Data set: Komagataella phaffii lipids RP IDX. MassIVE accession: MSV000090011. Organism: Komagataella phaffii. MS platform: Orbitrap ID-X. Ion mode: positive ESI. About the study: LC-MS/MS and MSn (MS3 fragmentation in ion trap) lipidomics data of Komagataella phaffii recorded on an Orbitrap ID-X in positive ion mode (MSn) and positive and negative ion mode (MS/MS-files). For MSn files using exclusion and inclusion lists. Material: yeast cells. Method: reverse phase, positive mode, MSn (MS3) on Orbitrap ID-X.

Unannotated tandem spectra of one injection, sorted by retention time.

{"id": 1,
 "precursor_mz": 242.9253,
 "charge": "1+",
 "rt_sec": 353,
 "peaks": [[106.9230,40],[174.9731,100],[182.9480,16],[197.1090,8],[201.0350,9],[202.0040,7],[215.1971,7],[225.1671,13]]}

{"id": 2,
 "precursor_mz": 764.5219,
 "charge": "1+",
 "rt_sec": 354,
 "peaks": [[355.1740,21],[357.1640,23],[424.8740,26],[486.4320,17],[492.8110,17],[504.2961,13],[560.8400,33],[628.7960,43],[713.0320,17],[729.1810,100]]}

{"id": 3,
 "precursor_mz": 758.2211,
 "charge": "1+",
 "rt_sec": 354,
 "peaks": [[248.8420,12],[281.0031,100],[341.1550,18],[414.9181,12],[429.0700,37],[430.9330,8],[503.1810,52],[617.6940,10],[690.4330,9],[740.4850,15]]}

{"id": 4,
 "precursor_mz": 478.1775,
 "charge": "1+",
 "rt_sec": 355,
 "peaks": [[104.9950,18],[133.0970,11],[223.0950,27],[281.3351,14],[285.0950,19],[297.0441,12],[299.1320,10],[355.0290,100],[370.9810,31],[371.3370,22]]}

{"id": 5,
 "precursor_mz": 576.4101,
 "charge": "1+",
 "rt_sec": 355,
 "peaks": [[88.9270,14],[158.8901,8],[177.0260,21],[235.2140,9],[257.2331,9],[304.8720,19],[447.1620,16],[469.6520,11],[559.4380,69],[576.4100,100]]}

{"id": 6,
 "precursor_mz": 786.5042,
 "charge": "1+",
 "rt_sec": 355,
 "peaks": [[146.9360,40],[242.7950,14],[243.2120,14],[463.1500,11],[581.4590,30],[582.6920,11],[603.5210,100],[604.3391,18],[632.2490,11],[727.5730,20]]}

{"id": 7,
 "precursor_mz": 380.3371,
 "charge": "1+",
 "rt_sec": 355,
 "peaks": [[89.0300,58],[127.0550,9],[133.0370,21],[195.1530,100],[295.0730,6],[319.9120,5],[322.9770,5],[333.7760,6],[351.7811,7],[363.2880,23]]}

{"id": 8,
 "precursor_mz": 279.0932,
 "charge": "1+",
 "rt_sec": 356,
 "peaks": [[80.9250,20],[86.9190,14],[148.9681,100],[167.0010,33],[194.8560,20],[204.9480,14],[218.9890,48],[223.1210,94],[232.9350,29],[250.9641,68]]}

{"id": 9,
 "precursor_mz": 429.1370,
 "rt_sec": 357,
 "peaks": [[73.0900,100],[146.9901,18],[148.9050,39],[224.7770,6],[284.9380,6],[324.9020,51],[341.0180,60],[341.8401,8],[358.9030,25],[366.7561,5]]}

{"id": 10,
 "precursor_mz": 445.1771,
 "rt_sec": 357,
 "peaks": [[73.0020,100],[146.9830,33],[148.9850,43],[207.1970,7],[223.1680,20],[281.1520,13],[285.1520,8],[324.9680,40],[341.0941,45],[349.8820,5]]}

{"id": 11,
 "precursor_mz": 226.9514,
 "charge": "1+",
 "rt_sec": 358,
 "peaks": [[84.9191,24],[91.0240,100],[100.0850,8],[120.9710,12],[126.0361,18],[144.0270,11],[148.8121,4],[158.9721,16],[162.1540,5],[210.2260,5]]}

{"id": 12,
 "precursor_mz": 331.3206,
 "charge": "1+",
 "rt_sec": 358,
 "peaks": [[70.9031,42],[88.9850,100],[98.9210,9],[100.9941,25],[107.0540,62],[163.0960,26],[253.9360,14],[257.2640,10],[295.2350,9],[296.1480,8]]}

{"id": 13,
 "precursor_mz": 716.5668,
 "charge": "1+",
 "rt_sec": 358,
 "peaks": [[447.2721,5],[573.3691,67],[574.0410,6],[595.3961,10],[648.7700,4],[699.5140,100],[700.0400,5]]}

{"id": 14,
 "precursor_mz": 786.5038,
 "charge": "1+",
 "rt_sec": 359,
 "peaks": [[121.0881,5],[146.9120,19],[187.1511,5],[489.4921,5],[581.5680,12],[603.4620,59],[603.9390,8],[727.3890,44],[727.7220,12],[786.5120,100]]}

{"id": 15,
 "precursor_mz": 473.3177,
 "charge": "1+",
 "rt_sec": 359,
 "peaks": [[103.1420,4],[231.0740,7],[305.1010,14],[305.6981,6],[361.3300,87],[361.8710,10],[367.2100,6],[417.2561,100],[418.2690,6]]}

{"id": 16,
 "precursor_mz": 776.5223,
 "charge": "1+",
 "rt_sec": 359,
 "peaks": [[184.1000,100],[225.1770,5],[227.0500,5],[243.0600,4],[251.1761,5],[277.9390,5],[368.8030,6],[369.1110,7],[534.1920,9],[759.4351,10]]}

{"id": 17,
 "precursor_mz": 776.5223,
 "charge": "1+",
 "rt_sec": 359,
 "peaks": [[329.0661,12],[503.0920,21],[572.7070,12],[591.6310,18],[640.7510,26],[655.3671,52],[708.5760,14],[741.7170,14],[758.4350,10],[759.4941,100]]}

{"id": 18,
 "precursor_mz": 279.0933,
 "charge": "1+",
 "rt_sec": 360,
 "peaks": [[101.0010,7],[148.9741,72],[166.9190,6],[177.0560,6],[195.1351,34],[210.8770,7],[218.8981,32],[223.1150,100],[232.9130,5],[251.0691,48]]}

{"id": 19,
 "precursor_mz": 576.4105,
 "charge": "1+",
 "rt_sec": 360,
 "peaks": [[89.1090,25],[133.1280,88],[176.9540,51],[277.2541,40],[315.2050,28],[447.2310,62],[447.6570,16],[529.5610,18],[559.3820,100],[559.7050,52]]}

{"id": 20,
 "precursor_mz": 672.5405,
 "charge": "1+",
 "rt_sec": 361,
 "peaks": [[89.0240,25],[121.1080,22],[133.0980,52],[176.9680,17],[291.2390,28],[359.0570,14],[403.3190,33],[529.4230,100],[655.4000,18],[655.7270,18]]}

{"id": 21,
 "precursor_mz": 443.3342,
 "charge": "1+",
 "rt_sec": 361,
 "peaks": [[111.0390,30],[133.1201,47],[165.1260,25],[176.9980,19],[203.1171,31],[269.3310,21],[315.0450,100],[315.3940,73],[427.3481,84],[427.6770,19]]}

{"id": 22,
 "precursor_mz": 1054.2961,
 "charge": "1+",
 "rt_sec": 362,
 "peaks": [[340.9310,15],[341.3290,20],[355.0250,100],[414.9640,16],[429.0511,57],[850.9160,24],[937.3531,15],[986.1401,42],[986.9590,17],[997.2430,22]]}

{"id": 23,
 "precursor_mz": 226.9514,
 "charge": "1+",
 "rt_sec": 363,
 "peaks": [[56.9840,5],[84.9270,35],[91.0051,100],[115.0480,6],[121.0460,12],[126.0500,16],[149.1760,7],[158.8550,19],[162.9510,10],[209.0120,12]]}

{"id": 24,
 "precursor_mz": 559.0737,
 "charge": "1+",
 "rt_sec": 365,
 "peaks": [[90.8730,57],[164.9060,33],[296.8421,34],[354.9570,41],[399.1530,48],[416.1190,41],[423.2050,32],[445.8180,41],[466.3890,100]]}

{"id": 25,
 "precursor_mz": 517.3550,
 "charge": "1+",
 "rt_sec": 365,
 "peaks": [[101.9690,89],[206.0141,56],[275.1480,37],[330.8250,27],[361.1770,100],[368.7230,60],[369.1530,37],[417.1180,58],[473.2030,35]]}

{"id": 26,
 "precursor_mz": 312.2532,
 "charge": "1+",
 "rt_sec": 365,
 "peaks": [[86.9090,7],[89.0311,13],[108.0280,8],[133.0520,6],[158.8760,8],[160.9780,6],[164.8120,6],[183.0250,100],[226.9170,6],[277.1380,7]]}

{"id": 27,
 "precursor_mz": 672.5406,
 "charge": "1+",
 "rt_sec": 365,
 "peaks": [[133.0550,70],[164.9740,17],[177.0470,38],[208.9920,38],[291.0150,33],[335.3260,17],[403.1470,80],[529.2740,75],[529.6490,70],[655.6490,100]]}

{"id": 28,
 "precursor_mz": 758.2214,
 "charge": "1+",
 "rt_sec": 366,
 "peaks": [[226.7881,54],[239.0871,26],[280.9731,47],[299.0020,100],[334.7370,20],[340.9021,33],[354.9680,73],[414.9560,20],[429.0201,66],[503.1480,82]]}

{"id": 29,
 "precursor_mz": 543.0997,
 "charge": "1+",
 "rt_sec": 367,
 "peaks": [[105.0571,100],[220.7860,49],[224.1651,66],[224.9790,60],[226.8800,88],[299.9180,48],[303.1600,59],[397.3730,69],[483.1480,34],[508.2610,60]]}

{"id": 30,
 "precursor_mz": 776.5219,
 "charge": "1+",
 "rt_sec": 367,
 "peaks": [[572.8220,24],[591.5081,13],[640.7670,42],[655.4340,87],[708.7520,27],[730.4510,16],[741.2640,13],[750.7731,13],[758.7020,35],[759.4631,100]]}
